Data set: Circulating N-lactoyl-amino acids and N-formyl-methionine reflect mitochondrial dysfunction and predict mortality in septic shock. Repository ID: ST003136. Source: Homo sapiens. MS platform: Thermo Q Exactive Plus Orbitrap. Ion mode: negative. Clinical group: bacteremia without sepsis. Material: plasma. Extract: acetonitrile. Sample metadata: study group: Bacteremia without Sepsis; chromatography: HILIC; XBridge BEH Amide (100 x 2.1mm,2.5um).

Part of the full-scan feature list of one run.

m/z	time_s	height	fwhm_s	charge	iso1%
194.906	320	2.3e5	5	-	-
529.250	320	1.1e5	4	-	-
239.004	320	8.4e4	5	-	-
127.015	320	7.8e4	27	-	-
293.114	320	6.4e4	6	-	-
227.202	320	5.0e4	6	-	-
165.040	321	4.6e5	7	-	-
373.006	321	3.7e5	6	-	-
160.062	321	2.1e5	5	-	-
340.580	321	7.6e4	9	-	-
157.062	322	3.2e5	5	-	-
159.077	322	1.9e5	4	-	-
264.998	322	1.6e5	4	-	-
485.224	322	1.6e5	5	-	-
204.977	322	1.1e5	4	-	-
122.025	322	8.9e4	7	-	-
236.861	323	3.3e5	5	-	-
123.009	323	8.6e4	25	-	-
172.958	323	7.1e4	7	-	-
220.887	323	5.2e4	7	-	-
106.041	323	4.8e4	6	-	-
116.960	325	2.0e5	5	-	-
183.060	325	9.9e4	7	-	-
254.891	325	7.3e4	6	-	-
296.882	325	7.3e4	7	-	-
352.868	325	6.3e4	5	-	-
181.072	326	6.6e5	5	-	-
156.981	326	4.7e5	14	-	-
200.033	326	3.4e5	6	-	-
157.012	326	1.6e5	5	-	-
244.113	326	1.5e5	7	-	-
134.943	326	1.1e5	5	-	-
644.800	326	6.9e4	7	-	-
726.746	326	4.5e4	6	-	-
492.837	326	4.0e4	7	-	-
337.054	327	5.6e5	6	-	-
343.074	327	4.1e5	6	-	-
187.001	327	3.6e5	6	-	-
156.970	327	2.9e5	10	-	-
190.011	327	2.6e5	13	-	-
201.017	327	2.4e5	13	-	-
238.093	327	2.4e5	5	-	-
277.033	327	1.9e5	5	-	-
168.991	327	1.3e5	7	-	-
217.012	327	1.2e5	7	-	-
435.031	327	1.2e5	12	-	-
295.907	327	1.1e5	15	-	-
283.053	327	9.9e4	5	-	-
441.051	327	9.3e4	6	-	-
191.056	327	8.7e4	6	-	-
259.130	327	7.3e4	10	-	-
97.965	327	6.9e4	18	-	-
215.015	327	4.4e4	6	-	-
336.971	328	6.0e5	10	-	-
490.857	328	5.8e5	14	-	-
132.946	328	4.5e5	14	-	-
256.947	328	2.7e5	15	-	-
648.853	328	2.6e5	13	-	-
492.855	328	2.6e5	7	-	-
237.953	328	2.2e5	12	-	-
650.852	328	1.7e5	12	-	-
531.883	328	1.7e5	8	-	-
214.049	328	1.5e5	9	-	-
340.927	328	1.5e5	6	-	-
122.960	328	1.1e5	12	-	-
296.919	328	1.0e5	13	-	-
844.828	328	9.8e4	9	-	-
435.905	328	9.8e4	8	-	-
132.067	328	9.0e4	7	-	-
438.904	328	8.7e4	8	-	-
158.923	328	8.6e4	12	-	-
102.064	328	7.5e4	14	-	-
742.778	328	7.3e4	10	-	-
181.002	328	7.1e4	10	-	-
840.753	328	6.8e4	10	-	-
228.064	328	6.2e4	9	-	-
394.859	328	6.1e4	6	-	-
356.923	328	5.8e4	10	-	-
233.007	328	5.4e4	5	-	-
159.966	328	5.3e4	6	-	-
119.025	328	3.9e4	10	-	-
335.930	329	7.2e5	10	1	10
588.834	329	6.8e5	12	1	17
784.788	329	5.1e5	9	1	23
338.929	329	5.1e5	9	-	-
744.853	329	4.9e5	8	1	27
452.902	329	4.8e5	13	-	-
550.878	329	4.7e5	10	-	-
356.940	329	4.5e5	9	-	-
454.919	329	4.3e5	9	-	-
434.948	329	4.2e5	9	-	-
238.994	329	3.7e5	12	-	-
604.866	329	3.5e5	10	-	-
433.906	329	3.3e5	9	-	-
354.925	329	2.9e5	12	-	-
143.970	329	2.8e5	13	-	-
90.047	329	2.8e5	3	-	-
436.906	329	2.8e5	9	-	-
160.993	329	2.4e5	12	-	-
552.896	329	2.3e5	9	-	-
116.978	329	2.2e5	15	-	-
882.765	329	2.0e5	7	-	-
532.925	329	1.8e5	6	-	-
108.013	329	1.8e5	8	-	-
884.764	329	1.7e5	8	-	-
552.876	329	1.7e5	12	-	-
158.982	329	1.6e5	13	-	-
842.830	329	1.6e5	6	-	-
534.883	329	1.5e5	7	-	-
510.885	329	1.3e5	6	-	-
412.908	329	1.1e5	10	-	-
171.006	329	9.5e4	9	-	-
159.055	329	9.4e4	12	-	-
436.946	329	9.4e4	9	-	-
293.919	329	9.0e4	13	-	-
650.876	329	8.7e4	7	-	-
338.969	329	8.4e4	8	-	-
690.809	329	8.2e4	7	-	-
394.895	329	7.3e4	10	-	-
258.964	329	6.3e4	10	-	-
258.945	329	6.2e4	13	-	-
242.950	329	5.8e4	5	-	-
536.882	329	5.7e4	6	-	-
492.872	329	4.5e4	8	-	-
97.977	330	4.8e5	10	-	-
240.952	330	1.7e5	12	-	-
353.145	330	1.6e5	5	-	-
391.896	330	1.2e5	12	-	-
328.900	330	8.7e4	9	-	-
134.047	330	7.7e4	26	-	-
748.852	330	7.1e4	5	-	-
141.955	330	6.9e4	7	-	-
980.742	330	6.4e4	5	-	-
157.001	332	4.3e5	13	-	-
577.925	332	3.8e5	7	-	-
157.013	332	3.5e5	8	-	-
228.028	332	3.2e5	8	-	-
157.003	332	3.0e5	12	-	-
187.109	332	2.5e5	9	-	-
156.977	332	2.3e5	6	-	-
134.944	332	1.7e5	10	-	-
680.914	332	1.6e5	6	-	-
579.924	332	1.4e5	6	-	-
285.086	332	1.1e5	6	-	-
540.923	332	1.1e5	5	-	-
88.068	332	1.1e5	6	-	-
190.024	332	1.0e5	6	-	-
367.966	332	8.4e4	5	-	-
199.038	332	7.1e4	9	-	-
265.043	332	3.8e4	9	-	-
175.012	333	6.6e5	7	-	-
440.948	333	6.4e5	6	-	-
319.041	333	6.2e5	5	-	-
511.985	333	4.9e5	5	-	-
316.031	333	4.8e5	5	-	-
130.062	333	3.8e5	3	-	-
170.033	333	3.8e5	7	1	21
678.912	333	3.7e5	6	-	-
191.007	333	3.7e5	8	-	-
92.048	333	3.4e5	6	-	-
538.925	333	3.3e5	6	-	-
612.972	333	3.0e5	5	-	-
339.961	333	2.7e5	7	-	-
326.940	333	2.4e5	6	-	-
419.016	333	2.4e5	5	-	-
169.002	333	2.4e5	6	-	-
609.962	333	2.4e5	5	-	-
516.993	333	2.3e5	5	-	-
437.937	333	2.2e5	6	-	-
172.002	333	2.2e5	12	-	-
344.969	333	2.1e5	6	-	-
718.848	333	2.0e5	7	-	-
454.900	333	1.9e5	10	-	-
424.917	333	1.9e5	7	-	-
202.080	333	1.9e5	5	-	-
410.998	333	1.8e5	5	-	-
442.946	333	1.8e5	6	-	-
244.994	333	1.8e5	6	-	-
119.045	333	1.7e5	6	-	-
484.938	333	1.7e5	6	-	-
187.997	333	1.6e5	7	-	-
219.051	333	1.3e5	5	-	-
323.930	333	1.3e5	8	-	-
582.914	333	1.3e5	6	-	-
421.907	333	1.2e5	5	-	-
535.914	333	1.1e5	6	-	-
369.007	333	1.1e5	7	-	-
720.846	333	1.1e5	5	-	-
513.983	333	1.0e5	5	-	-
411.913	333	1.0e5	12	-	-
386.961	333	9.7e4	5	-	-
486.955	333	9.7e4	5	-	-
341.959	333	8.3e4	5	-	-
453.906	333	7.2e4	10	-	-
328.938	333	6.3e4	5	-	-
649.857	333	5.1e4	8	-	-
263.095	334	5.5e5	5	-	-
260.076	334	4.3e5	5	-	-
147.017	334	3.9e5	7	-	-
394.878	334	3.5e5	15	-	-
